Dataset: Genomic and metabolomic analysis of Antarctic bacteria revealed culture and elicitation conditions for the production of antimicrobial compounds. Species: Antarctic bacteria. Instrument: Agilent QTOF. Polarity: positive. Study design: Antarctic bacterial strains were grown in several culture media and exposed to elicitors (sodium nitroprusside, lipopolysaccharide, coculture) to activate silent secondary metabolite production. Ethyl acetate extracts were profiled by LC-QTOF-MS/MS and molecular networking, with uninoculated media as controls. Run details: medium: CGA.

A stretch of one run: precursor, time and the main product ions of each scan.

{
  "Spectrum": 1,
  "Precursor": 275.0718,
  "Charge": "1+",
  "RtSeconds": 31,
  "ions": [[84.957,100],[71.005,82],[197.070,63],[60.987,46],[55.934,40],[82.978,38],[110.906,38],[92.895,37],[68.994,32],[82.997,29],[115.051,24],[56.964,24],[68.963,23],[242.846,20],[56.941,18],[96.907,7],[112.987,5]]
}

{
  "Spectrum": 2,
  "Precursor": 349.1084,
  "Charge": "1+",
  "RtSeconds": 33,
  "ions": [[82.977,100],[67.040,73],[57.035,69],[121.050,62],[71.007,58],[159.064,57],[123.046,56],[137.034,50],[68.002,49],[119.884,44],[164.089,42],[102.997,42],[232.116,36],[147.078,35],[68.963,33],[65.038,33],[132.056,32],[67.052,30]]
}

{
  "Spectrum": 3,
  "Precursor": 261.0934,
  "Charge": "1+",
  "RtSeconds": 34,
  "ions": [[82.010,100],[68.059,94],[205.072,84],[55.057,69],[72.983,67],[82.974,50],[70.064,47],[147.062,29],[120.040,28],[96.044,24]]
}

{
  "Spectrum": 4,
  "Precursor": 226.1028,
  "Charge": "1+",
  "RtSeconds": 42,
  "ions": [[72.934,100],[65.978,22],[51.019,21],[66.961,17],[56.015,5],[56.941,5]]
}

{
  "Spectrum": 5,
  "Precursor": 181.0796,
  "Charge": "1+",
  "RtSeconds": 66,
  "ions": [[77.029,100],[51.017,82],[75.014,63],[63.015,34],[52.023,30],[78.036,25],[91.044,24],[62.007,23],[99.009,18],[76.024,16],[127.039,15],[65.032,15],[126.031,13],[50.008,12],[125.023,10],[74.005,10],[88.009,9],[100.016,8]]
}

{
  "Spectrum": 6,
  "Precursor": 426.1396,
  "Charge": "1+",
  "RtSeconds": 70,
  "ions": [[150.004,100],[153.087,84],[161.085,77],[86.085,75],[189.080,53],[172.059,47],[287.070,47],[168.046,46],[81.059,46],[190.867,44],[130.048,40],[190.024,39],[83.038,38],[203.061,38],[144.066,36],[94.052,30],[79.042,30],[97.953,28]]
}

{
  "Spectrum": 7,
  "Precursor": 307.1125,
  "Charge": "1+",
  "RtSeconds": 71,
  "ions": [[56.957,100],[113.005,69],[131.051,59],[91.044,58],[189.044,42],[128.047,34],[156.060,19],[111.032,17],[165.045,17],[70.064,16],[101.024,14],[51.016,13],[238.003,10],[143.032,8],[81.933,3],[165.072,2]]
}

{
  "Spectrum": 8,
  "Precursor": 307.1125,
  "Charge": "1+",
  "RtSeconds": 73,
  "ions": [[91.044,100],[67.044,77],[116.036,72],[106.056,61],[67.035,59],[121.050,56],[70.055,54],[65.029,53],[78.037,37],[154.052,33],[116.051,32],[56.955,31],[57.064,29],[131.059,25],[160.062,25],[117.059,24],[70.987,24],[115.048,24]]
}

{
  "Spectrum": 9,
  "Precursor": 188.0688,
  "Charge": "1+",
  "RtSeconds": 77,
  "ions": [[65.038,100],[89.036,87],[51.021,77],[115.051,52],[77.036,47],[66.043,30],[91.053,28],[63.024,26],[103.054,26],[78.044,25],[74.014,25],[89.008,21],[114.045,20],[110.015,18],[130.057,16],[75.016,15],[61.979,12],[62.977,11]]
}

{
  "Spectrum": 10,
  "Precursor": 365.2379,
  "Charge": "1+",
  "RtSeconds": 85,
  "ions": [[140.031,100],[174.035,85],[116.040,78],[152.027,74],[150.031,66],[188.999,57],[79.045,55],[68.043,50],[272.125,40],[65.015,40],[105.052,39],[117.042,36],[77.029,35],[275.081,33],[55.047,32],[118.054,31],[148.075,31],[67.014,30]]
}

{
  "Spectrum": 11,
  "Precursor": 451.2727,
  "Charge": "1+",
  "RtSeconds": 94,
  "ions": [[108.083,100],[124.041,92],[186.055,91],[67.055,73],[234.104,71],[157.102,71],[57.069,71],[165.061,69],[218.071,68],[93.055,66],[71.050,64],[236.093,60],[95.082,60],[112.911,59],[96.078,55],[158.092,54],[183.095,53],[248.098,50]]
}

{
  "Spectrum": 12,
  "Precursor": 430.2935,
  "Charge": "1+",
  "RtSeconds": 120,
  "ions": [[91.044,100],[105.057,73],[79.044,66],[81.062,65],[93.059,62],[55.048,60],[67.046,59],[119.071,58],[95.073,51],[133.085,35],[131.069,33],[107.074,33],[145.083,31],[157.082,30],[142.061,29],[76.029,26],[143.068,24],[117.058,23]]
}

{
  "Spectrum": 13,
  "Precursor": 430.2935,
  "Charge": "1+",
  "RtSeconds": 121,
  "ions": [[105.058,100],[55.047,92],[67.047,67],[93.059,58],[77.029,47],[79.045,44],[107.073,44],[91.044,42],[81.060,40],[119.071,35],[131.072,31],[143.066,31],[157.081,28],[76.031,27],[95.074,26],[121.087,25],[133.085,24],[129.054,23]]
}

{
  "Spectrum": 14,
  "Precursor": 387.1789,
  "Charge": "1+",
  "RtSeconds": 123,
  "ions": [[105.057,100],[77.030,52],[79.045,34],[103.042,14],[91.045,13],[106.061,12],[65.029,5],[78.033,5],[104.047,4],[183.044,3],[69.027,3],[67.048,2],[55.046,2],[51.014,2],[81.025,2],[80.048,2],[53.033,1],[159.060,1]]
}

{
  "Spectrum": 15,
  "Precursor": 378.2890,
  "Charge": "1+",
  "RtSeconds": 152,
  "ions": [[167.072,100],[184.098,89],[168.078,54],[107.059,36],[93.058,32],[55.054,31],[92.049,21],[183.091,19],[169.082,19],[195.092,16],[119.060,14],[117.041,12],[81.059,12],[185.102,10],[80.048,10],[166.065,10],[210.102,9],[118.052,7]]
}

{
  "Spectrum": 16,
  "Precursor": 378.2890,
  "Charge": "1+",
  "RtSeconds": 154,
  "ions": [[167.100,100],[168.104,72],[184.127,57],[107.077,39],[183.120,32],[195.120,27],[55.062,27],[93.071,25],[119.077,24],[185.133,17],[117.061,13],[80.061,13],[166.092,11],[92.066,10],[65.049,8],[77.052,8],[131.078,8],[196.127,7]]
}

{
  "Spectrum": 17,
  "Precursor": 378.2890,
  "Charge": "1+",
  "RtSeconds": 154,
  "ions": [[167.100,100],[184.131,79],[168.109,74],[107.078,64],[55.064,49],[183.121,32],[93.072,29],[119.081,25],[185.135,22],[195.125,15],[92.063,15],[110.115,15],[65.052,11],[83.098,11],[89.050,11],[108.084,9],[59.069,9],[169.116,8]]
}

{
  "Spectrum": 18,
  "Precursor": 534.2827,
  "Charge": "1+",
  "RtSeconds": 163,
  "ions": [[105.058,100],[77.030,16],[93.061,11],[91.046,11],[83.040,9],[69.026,9],[79.044,9],[55.048,8],[85.019,8],[119.037,8],[121.053,6],[57.028,6],[106.064,5],[80.048,5],[101.011,3],[61.067,3],[73.018,3],[78.032,3]]
}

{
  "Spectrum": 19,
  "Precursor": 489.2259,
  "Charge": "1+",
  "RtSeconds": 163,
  "ions": [[105.069,100],[79.054,13],[106.072,10],[91.053,9],[77.038,6],[119.050,5],[103.054,3],[57.033,2],[55.053,2],[51.023,1],[79.107,1],[207.100,1]]
}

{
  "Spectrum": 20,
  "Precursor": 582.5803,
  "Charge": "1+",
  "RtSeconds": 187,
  "ions": [[57.080,100],[70.077,45],[88.092,42],[71.098,35],[58.077,11],[102.112,10],[55.065,10],[69.082,10],[73.039,8],[85.115,8],[311.349,7],[81.088,6],[465.359,6],[95.102,6],[72.084,6],[83.099,5],[109.120,4],[84.101,3]]
}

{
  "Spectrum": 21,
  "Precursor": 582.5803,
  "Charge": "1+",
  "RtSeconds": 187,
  "ions": [[57.079,100],[88.090,58],[71.096,50],[70.075,38],[58.083,21],[55.062,20],[67.064,14],[85.115,14],[109.115,9],[81.083,9],[95.098,8],[83.100,7],[97.118,6],[73.039,5],[68.058,5],[102.108,5],[311.342,4],[200.166,4]]
}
